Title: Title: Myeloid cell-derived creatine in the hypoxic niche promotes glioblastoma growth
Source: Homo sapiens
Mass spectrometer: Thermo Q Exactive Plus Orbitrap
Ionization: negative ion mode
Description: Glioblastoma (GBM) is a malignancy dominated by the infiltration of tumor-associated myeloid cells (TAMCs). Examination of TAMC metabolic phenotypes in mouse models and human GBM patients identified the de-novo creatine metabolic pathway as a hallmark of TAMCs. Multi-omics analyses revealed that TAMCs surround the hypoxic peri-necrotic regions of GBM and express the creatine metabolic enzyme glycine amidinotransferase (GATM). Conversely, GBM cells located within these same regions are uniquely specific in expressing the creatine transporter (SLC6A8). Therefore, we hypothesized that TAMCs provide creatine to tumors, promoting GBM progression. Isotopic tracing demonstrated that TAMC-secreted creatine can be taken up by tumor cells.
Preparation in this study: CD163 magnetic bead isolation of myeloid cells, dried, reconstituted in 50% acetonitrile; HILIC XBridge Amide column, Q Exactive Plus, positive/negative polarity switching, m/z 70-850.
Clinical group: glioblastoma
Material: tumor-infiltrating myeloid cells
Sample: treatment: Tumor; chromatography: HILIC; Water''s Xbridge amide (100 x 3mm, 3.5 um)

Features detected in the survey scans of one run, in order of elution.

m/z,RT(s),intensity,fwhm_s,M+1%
157.0448,593,1.3e5,18,-
490.8572,593,6.8e4,10,-
114.9802,593,5.9e4,20,-
186.0175,593,4.7e4,12,-
159.9653,593,4.6e4,20,-
157.0122,593,4.5e4,12,-
143.9705,593,4.1e4,16,-
140.0355,593,3.5e4,63,-
269.2489,593,1.9e4,18,-
336.9713,595,1.5e5,16,-
450.9223,595,1.4e5,12,-
408.9117,595,1.3e5,12,-
392.8804,595,1.1e5,14,-
230.9234,595,7.1e4,20,-
296.9011,595,5.6e4,14,-
434.9484,595,5.4e4,16,-
506.8883,595,4.8e4,10,-
412.9579,595,4.2e4,24,-
286.8900,595,4.0e4,10,-
119.0204,595,3.8e4,22,-
97.9769,595,3.8e4,16,-
113.0357,595,3.5e4,63,-
137.9964,597,1.5e5,22,-
157.1983,597,1.0e5,14,-
156.9799,597,8.8e4,14,-
354.9248,597,6.8e4,14,-
312.9328,597,5.6e4,10,-
452.9023,597,5.5e4,12,-
328.9008,597,5.1e4,16,-
394.8599,597,4.3e4,20,-
550.8782,597,4.2e4,10,-
111.0087,597,3.5e4,10,-
86.0251,597,3.0e4,46,-
130.0420,599,5.2e4,22,-
145.0872,599,3.6e4,38,-
60.0048,599,2.1e4,48,-
60.0297,599,2.1e4,24,-
119.0706,601,8.8e4,50,-
330.9565,601,2.7e4,24,-
401.1308,603,1.1e5,10,-
118.8974,603,8.4e4,44,-
115.0036,603,7.7e4,10,-
118.0228,603,4.3e4,24,-
138.0197,603,3.1e4,28,-
157.0055,605,6.4e4,18,-
119.0459,605,2.8e4,14,-
119.0812,607,3.6e4,32,-
154.9476,607,2.7e4,12,-
92.9280,609,9.3e4,10,-
129.0194,609,4.1e4,12,-
132.9545,609,3.6e4,12,-
278.9866,611,1.5e5,6,-
232.9792,611,1.4e5,87,-
161.0455,611,1.1e5,20,-
82.0032,613,1.6e5,7,-
378.9749,647,1.3e5,10,-
132.9546,647,6.5e4,10,-
118.8991,649,4.8e4,32,-
118.9998,651,9.8e4,34,-
110.0360,653,3.5e4,83,-
320.9717,653,3.2e4,8,-
115.0515,653,2.4e4,22,-
144.9754,655,3.5e4,26,-
119.0290,657,9.1e4,26,-
84.0094,657,6.9e4,20,-
222.9369,657,3.0e4,10,-
296.9527,657,2.8e4,22,-
134.8948,659,4.9e4,24,-
126.0559,659,3.1e4,24,-
60.0046,659,2.1e4,84,-
132.0303,661,1.4e5,12,-
215.0329,661,1.3e5,10,-
179.0561,661,9.4e4,20,-
100.9855,661,7.1e4,24,-
262.9552,661,6.9e4,41,-
508.9648,661,2.6e4,14,-
102.0560,663,1.2e5,222,-
141.0610,663,8.0e4,24,-
157.0870,663,4.3e4,75,-
202.0263,663,3.6e4,38,-
269.2122,663,3.6e4,48,-
132.8678,665,1.0e5,14,-
98.0246,665,8.7e4,121,-
134.8652,665,6.0e4,42,-
68.0142,665,5.9e4,40,-
119.0200,665,4.1e4,22,-
311.1690,665,3.2e4,16,-
86.0251,665,2.5e4,22,-
351.9982,667,5.5e4,8,-
119.1719,669,9.0e4,18,-
123.0565,669,3.6e4,16,-
136.8630,669,3.0e4,40,-
74.0330,669,2.0e4,28,-
194.9887,671,2.1e4,20,-
130.0419,673,3.5e4,32,-
159.0664,673,2.8e4,60,-
96.0091,673,2.7e4,44,-
117.9758,673,2.1e4,14,-
100.0096,673,2.0e4,20,-
196.9840,675,3.2e4,74,-
144.0457,675,2.8e4,8,-
120.0126,677,3.5e4,78,-
118.0300,677,3.4e4,60,-
238.9108,677,2.8e4,26,-
145.0618,677,2.7e4,50,-
281.1509,677,1.9e4,14,-
140.9863,679,4.2e4,20,-
417.0259,679,3.8e4,72,-
101.8189,679,2.6e4,36,-
221.0309,679,2.4e4,14,-
121.9439,679,2.1e4,12,-
133.0508,679,2.1e4,40,-
143.0544,679,2.0e4,18,-
233.9787,681,3.3e4,28,-
214.9496,681,2.4e4,22,-
118.8976,683,7.3e4,38,-
223.0824,683,3.1e4,72,-
396.9839,683,1.6e4,18,-
116.0254,684,8.4e4,155,-
157.0506,684,4.5e4,32,-
382.5508,686,8.7e4,14,37
215.0150,686,3.5e4,54,-
360.9326,686,3.2e4,58,-
120.0566,686,2.9e4,20,-
180.0879,688,1.0e5,411,-
91.0313,690,7.2e4,52,-
119.9469,690,5.8e4,81,-
177.0406,690,5.6e4,50,-
139.0513,690,4.6e4,87,-
138.0197,690,2.7e4,16,-
155.0464,690,2.7e4,16,-
94.0299,690,2.2e4,12,-
346.0566,690,2.1e4,16,-
296.9527,690,1.8e4,20,-
92.9280,692,1.1e5,50,-
119.0708,692,8.3e4,30,-
119.0497,692,4.7e4,57,-
92.0256,692,3.6e4,83,-
220.9710,692,2.3e4,48,-
125.0246,692,2.1e4,42,-
190.0181,692,1.7e4,24,-
110.0247,694,7.1e4,50,-
126.0561,694,3.2e4,56,-
94.0388,694,2.2e4,24,-
87.0454,694,1.7e4,20,-
126.9050,696,1.5e5,93,-
171.0066,696,4.5e4,18,-
173.9576,696,3.9e4,28,-
311.1689,696,2.4e4,22,-
119.0443,696,1.9e4,24,-
252.9787,698,9.5e4,50,-
118.8991,698,3.3e4,28,-
101.0355,698,1.5e4,14,-
119.0009,700,8.3e4,22,-
360.9898,700,2.1e4,26,-
118.9897,702,3.9e4,70,-
82.0302,702,3.7e4,74,-
344.9588,702,3.1e4,18,-
174.9549,702,2.8e4,30,-
74.0330,702,1.6e4,16,-
125.8999,702,1.5e4,18,-
172.8302,704,9.1e4,20,-
146.9660,704,5.8e4,58,-
314.9803,704,3.7e4,50,-
119.0821,704,3.0e4,16,-
154.0372,704,2.4e4,36,-
233.9787,704,2.4e4,34,-
196.9944,706,1.2e5,64,-
174.8288,706,5.5e4,10,-
390.9534,706,4.6e4,38,-
137.0357,706,4.5e4,58,-
92.0337,706,4.2e4,64,-
123.9020,706,3.5e4,76,-
144.0302,706,3.1e4,44,-
120.0166,706,2.8e4,28,-
100.0039,706,2.5e4,52,-
60.0295,706,2.2e4,70,-
394.9491,706,1.8e4,12,-
268.9014,706,1.8e4,20,-
293.0287,708,7.3e4,32,-
175.0014,708,7.0e4,70,-
158.9950,708,4.4e4,78,-
159.0857,708,3.8e4,48,-
328.9594,708,3.6e4,36,-
173.0820,708,3.5e4,68,-
197.0931,708,2.5e4,14,-
221.0307,708,2.4e4,42,-
84.0288,708,1.9e4,24,-
118.0229,708,1.8e4,22,-
86.0251,708,1.8e4,16,-
209.9343,710,4.5e4,60,-
145.0871,710,3.2e4,20,-
159.9924,710,3.1e4,48,-
119.0517,710,3.0e4,32,-
251.9812,710,2.2e4,48,-
227.2017,710,1.9e4,18,-
60.0049,710,1.9e4,18,-
288.9092,712,4.7e4,20,-
254.9680,712,3.7e4,74,-
154.9475,712,3.4e4,74,-
327.1143,712,2.3e4,20,-
121.0139,712,1.9e4,26,-
91.0313,714,5.1e4,28,-
109.0407,714,4.0e4,46,-
119.0809,714,3.8e4,103,-
72.9932,714,2.9e4,64,-
99.0198,714,2.4e4,18,-
376.9646,714,2.4e4,20,-
238.8918,716,4.6e4,10,-
330.9563,716,2.4e4,24,-
242.1763,716,2.0e4,22,-
234.9758,716,2.0e4,12,-
119.0252,718,4.7e4,18,-
137.9964,718,3.1e4,72,-
136.0405,718,2.4e4,38,-
96.0091,718,2.0e4,18,-
336.8879,718,1.8e4,20,-
125.0356,720,4.1e4,83,-
352.9202,720,2.0e4,12,-
101.8189,720,1.5e4,18,-
132.9820,720,1.5e4,16,-
278.9293,722,3.1e4,54,-
125.0434,722,2.9e4,16,-
144.0456,722,2.9e4,48,-
127.0402,722,2.5e4,56,-
123.0565,722,2.2e4,14,-
112.9993,722,1.5e4,12,-
109.0043,724,3.0e4,106,-
214.9496,724,3.0e4,18,-
374.2457,724,2.8e4,26,-
99.0085,724,2.3e4,30,-
119.0212,724,2.1e4,16,-
92.9280,726,1.4e5,10,-
94.9251,726,1.0e5,16,-
108.9018,726,7.9e4,8,-
192.9586,726,5.4e4,16,-
110.8990,726,4.1e4,20,-
158.9702,726,3.2e4,20,-
171.0664,728,3.8e4,42,-
257.0156,728,3.7e4,26,-
140.0355,728,2.9e4,18,-
87.0454,728,2.4e4,26,-
138.0562,728,2.1e4,28,-
235.9537,732,5.9e4,60,-
197.0933,732,2.2e4,12,-
119.0707,734,8.7e4,16,-
133.9918,734,8.2e4,10,-
91.0506,734,6.3e4,80,-
190.0182,734,6.1e4,14,-
486.9451,734,4.7e4,16,-
194.9058,734,3.4e4,10,-
254.9590,736,1.1e5,52,-
119.0419,738,8.3e4,42,-
449.0276,738,7.8e4,12,-
119.0011,738,7.3e4,18,-
165.0140,738,7.0e4,20,-
348.0084,738,6.3e4,8,-
431.0012,738,5.3e4,12,-
584.9230,738,5.1e4,16,-
82.2597,738,3.6e4,10,-
72.7726,738,3.5e4,14,-
494.0493,740,1.3e5,8,-
757.0514,740,1.3e5,14,-
592.0275,740,9.9e4,12,-
543.0372,740,9.5e4,10,-
391.0657,740,9.0e4,16,-
119.1718,740,8.5e4,26,-
431.0165,740,6.1e4,10,-
855.0298,740,5.6e4,12,-
164.5100,740,5.0e4,10,-
292.9152,740,3.9e4,38,-
171.0776,740,3.6e4,40,-
97.0031,740,3.1e4,30,-
411.0314,742,1.2e5,12,-
562.9418,742,9.7e4,14,-
721.0727,742,8.1e4,10,-
97.0702,742,7.2e4,36,-
660.9198,742,6.4e4,14,-
583.1753,742,6.2e4,12,-
121.0415,742,3.4e4,50,-
113.0357,742,3.1e4,87,-
622.9641,744,1.3e5,16,-
166.0080,744,1.1e5,18,-
546.9658,744,9.9e4,16,-
156.0229,744,8.2e4,6,-
96.9802,744,3.8e4,50,-
96.9726,746,1.3e5,14,-
96.9947,746,8.8e4,36,-
87.0202,746,2.7e4,102,-
120.0414,746,2.7e4,26,-
644.9454,748,7.1e4,14,-
91.0312,748,5.9e4,20,-
417.0261,748,4.7e4,12,-
118.9885,748,4.3e4,92,-
135.9711,748,3.8e4,22,-
144.0125,748,2.3e4,34,-
130.0420,750,2.6e4,12,-
65.0145,752,9.1e4,200,-
196.9508,752,8.9e4,30,-
96.9959,752,7.9e4,10,-
85.0299,752,4.6e4,94,-
297.2436,752,3.5e4,20,-
82.0301,752,3.5e4,26,-
151.0514,752,3.5e4,28,-
96.9601,754,1.4e5,18,-
134.9434,754,1.1e5,96,-
526.8332,754,7.6e4,22,-
198.9180,754,6.3e4,22,-
334.8801,754,6.0e4,26,-
60.0199,754,5.5e4,10,-
294.9280,754,5.2e4,12,-
156.9254,754,4.3e4,30,-
608.8370,754,3.9e4,12,-
445.1873,754,2.1e4,38,-
196.8950,756,1.3e5,18,-
198.9834,756,8.9e4,60,-
388.9452,756,7.1e4,10,-
646.7949,756,5.7e4,20,-
352.8909,756,5.2e4,24,-
196.9449,756,5.0e4,52,-
96.8683,756,4.2e4,34,-
325.1848,756,4.1e4,20,-
238.9814,756,3.0e4,14,-
234.9006,756,2.7e4,54,-
198.9756,756,2.3e4,16,-
290.9677,758,1.3e5,10,-
89.0454,758,7.8e4,8,-
154.9753,758,7.1e4,14,-
510.8597,758,5.0e4,32,-
141.0230,758,4.3e4,26,-
166.9752,760,1.5e5,10,-
450.8391,760,1.1e5,44,-
548.8152,760,9.1e4,32,-
278.9499,760,7.6e4,28,-
170.9023,760,7.4e4,139,-
141.0110,760,4.4e4,18,-
409.1461,760,3.3e4,20,-
423.1618,760,3.0e4,16,-
215.9610,760,3.0e4,16,-
159.9654,760,2.8e4,70,-
187.0015,760,2.4e4,12,-
352.8618,762,1.3e5,64,-
96.9726,762,1.0e5,28,-
336.8877,762,7.7e4,36,-
684.7513,762,3.8e4,28,-
171.9709,762,2.4e4,10,-
106.0411,762,2.2e4,10,-
119.0501,764,5.2e4,86,-
570.7978,764,5.2e4,40,-
564.7904,764,4.8e4,42,-
112.9374,764,4.1e4,32,-
97.0036,764,2.6e4,36,-
116.9830,766,1.0e5,50,-
404.0543,766,7.0e4,36,-
287.9951,766,3.4e4,42,-
306.8353,766,2.2e4,12,-
255.9136,766,1.8e4,8,-
184.9858,768,5.3e4,50,-
260.9760,768,4.4e4,40,-
210.9918,768,3.9e4,12,-
149.5868,768,2.5e4,40,-
314.8804,770,7.3e4,30,-
91.0313,770,6.1e4,30,-
119.0210,770,4.2e4,28,-
171.0665,770,2.8e4,58,-
130.0591,770,2.5e4,24,-
588.7724,770,2.1e4,28,-
159.9923,770,1.8e4,18,-
155.0463,772,4.1e4,32,-
113.0357,772,4.0e4,98,-
205.0354,772,3.3e4,44,-
125.0245,772,3.2e4,145,-
159.0664,772,2.4e4,28,-
171.1392,772,2.2e4,28,-
115.0037,774,9.1e4,221,-
434.8650,774,5.2e4,44,-
96.9444,774,5.0e4,44,-
176.9437,774,3.1e4,28,-
195.9503,774,2.3e4,30,-
99.0084,774,1.7e4,18,-
137.9867,774,1.6e4,22,-
119.0707,776,8.8e4,16,-
472.8207,776,7.1e4,44,-
586.7722,776,4.4e4,34,-
343.9954,776,2.9e4,26,-
165.0669,776,2.3e4,24,-
252.9244,778,1.2e5,44,-
96.9734,778,9.8e4,30,-
186.9650,778,6.1e4,40,-
272.9240,778,5.2e4,42,-
298.9320,778,5.2e4,159,-
61.0215,778,4.7e4,10,-
532.8414,778,3.1e4,24,-
332.8777,780,2.1e4,10,-
234.9137,782,4.7e4,46,-
175.9467,782,4.5e4,60,-
312.8914,782,3.4e4,20,-
242.1762,782,2.2e4,16,-
112.9993,782,2.2e4,34,-
154.9484,782,2.1e4,36,-
